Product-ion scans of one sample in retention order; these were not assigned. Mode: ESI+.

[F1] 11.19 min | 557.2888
124.0859[100]
123.0792[68]
123.0410[62]
181.0826[52]
195.0985[48]
255.1189[47]
251.1245[40]
137.0567[38]
179.1042[32]
223.0915[30]
311.1461[30]
209.0779[29]
295.1472[29]
197.0758[28]
313.1616[28]
97.0644[27]
179.0667[24]
139.0737[23]
211.0928[22]
137.0948[22]
177.0881[20]
557.2864[19]

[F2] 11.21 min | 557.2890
124.0861[100]
123.0796[54]
255.1192[43]
195.0990[40]
181.0822[36]
97.0649[32]
237.1072[30]
99.0444[27]
197.0773[27]
139.0723[26]
329.1585[25]
555.2781[24]
123.0419[22]
137.0961[20]
95.0855[20]
111.0795[19]
137.0572[19]
193.0836[19]
113.0590[18]
295.1550[18]
251.1241[17]
169.0862[17]

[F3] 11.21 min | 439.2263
124.0862[100]
123.0801[53]
123.0412[30]
209.0773[25]
237.1074[20]
193.0829[19]
109.1011[18]
439.2228[18]
123.1167[16]
251.1227[16]
181.0826[16]
223.0913[15]
111.0798[15]
255.1182[14]
195.0983[14]
267.1183[14]
179.1062[13]
197.0766[13]
179.0664[13]
113.0582[13]
125.0587[13]
125.0915[13]

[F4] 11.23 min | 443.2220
124.0860[100]
123.0795[65]
255.1199[44]
237.1087[37]
123.0414[35]
209.0771[26]
139.0734[24]
125.0926[23]
181.0820[23]
121.0624[22]
121.1012[21]
97.0642[21]
177.0869[19]
179.0679[18]
183.0629[18]
197.0762[16]
443.2220[15]
179.1053[15]
137.0946[14]
95.0859[14]
137.0570[14]
113.0593[13]

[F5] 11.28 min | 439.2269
124.0857[100]
123.0797[49]
123.0408[47]
439.2270[24]
237.1087[22]
181.0819[19]
209.0759[19]
193.0847[18]
121.0994[17]
137.0941[16]
437.2164[16]
179.0658[16]
97.0639[16]
195.1011[15]
99.0439[14]
137.0589[14]
179.1038[13]
149.1306[13]
311.1445[12]
113.0589[12]
123.1175[12]
149.0948[12]

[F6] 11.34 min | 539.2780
282.2785[100]
124.0857[61]
123.0799[33]
123.0406[32]
223.0922[26]
179.0673[25]
137.0964[24]
237.1088[23]
522.5267[22]
95.0848[22]
283.2825[21]
115.0752[20]
137.0568[20]
139.0747[19]
251.1232[18]
281.2957[18]
113.0588[17]
97.0659[17]
195.1025[17]
181.0838[16]
193.1191[16]
177.0880[16]

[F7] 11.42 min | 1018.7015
1018.6986[100]
117.0903[7]
175.1320[4]
186.1222[4]
157.1237[3]
911.6216[3]
233.1723[3]
197.0791[3]
679.4554[3]
123.0800[3]
115.0751[2]
795.5313[2]
244.1655[2]
738.5010[2]
87.0439[2]
209.0769[2]
215.1407[2]
108.0862[2]
854.5864[2]
1016.2229[2]
505.3344[2]
113.0576[2]

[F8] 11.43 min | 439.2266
124.0865[100]
123.0805[38]
123.0419[27]
251.1250[25]
109.1010[21]
437.2346[17]
181.0827[16]
193.0815[16]
237.1088[16]
179.1056[15]
137.0960[15]
109.0637[15]
115.0749[15]
179.0658[13]
209.0778[13]
111.0803[11]
207.0972[11]
177.0883[11]
267.1189[11]
195.1001[11]
197.0773[10]
439.2305[10]

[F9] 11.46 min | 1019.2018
1019.2002[100]
1017.6942[5]
117.0910[4]
175.1316[3]
505.3274[3]
233.1744[2]
622.0158[2]
123.0414[2]
157.1170[2]
115.0743[2]
118.0928[2]
911.6247[2]
533.2501[2]
795.5430[2]
563.3686[2]
81.0321[2]
679.4525[1]
97.0657[1]
1016.7059[1]
1016.2096[1]
621.4091[1]
193.0807[1]

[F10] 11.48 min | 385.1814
255.1179[100]
123.0793[58]
123.0407[58]
183.0606[43]
121.0999[39]
181.0822[32]
95.0857[31]
179.1079[27]
137.0946[26]
139.0742[25]
195.0962[24]
197.0764[22]
97.0643[21]
165.0891[21]
137.0577[20]
109.1012[20]
124.0864[18]
237.1069[16]
155.1055[16]
169.0876[15]
109.0646[15]
175.1062[14]

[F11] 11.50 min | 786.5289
124.0862[100]
607.3871[47]
663.4495[40]
551.3244[38]
495.2648[33]
608.3945[23]
664.4514[19]
552.3297[16]
496.2655[14]
197.0780[9]
123.0403[8]
137.0574[8]
125.0904[7]
425.2103[7]
237.1092[7]
123.0802[6]
181.0811[6]
209.0778[6]
784.5187[6]
403.1899[5]
665.4550[5]
255.1191[5]

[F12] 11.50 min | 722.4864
551.3253[100]
495.2627[91]
607.3873[89]
663.4479[58]
608.3931[39]
552.3295[37]
664.4530[31]
685.4305[28]
496.2677[27]
439.2010[17]
609.3920[8]
686.4376[7]
665.4533[5]
440.2050[5]
123.0801[5]
197.0770[5]
123.0391[5]
553.3285[4]
255.1172[4]
237.1098[4]
385.1837[4]
209.0773[4]

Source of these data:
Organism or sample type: Homo sapiens
Acquired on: maXis
Method: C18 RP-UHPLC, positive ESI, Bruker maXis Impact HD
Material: feces (swab extract)
Extract: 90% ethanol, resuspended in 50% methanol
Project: feeding study
MassIVE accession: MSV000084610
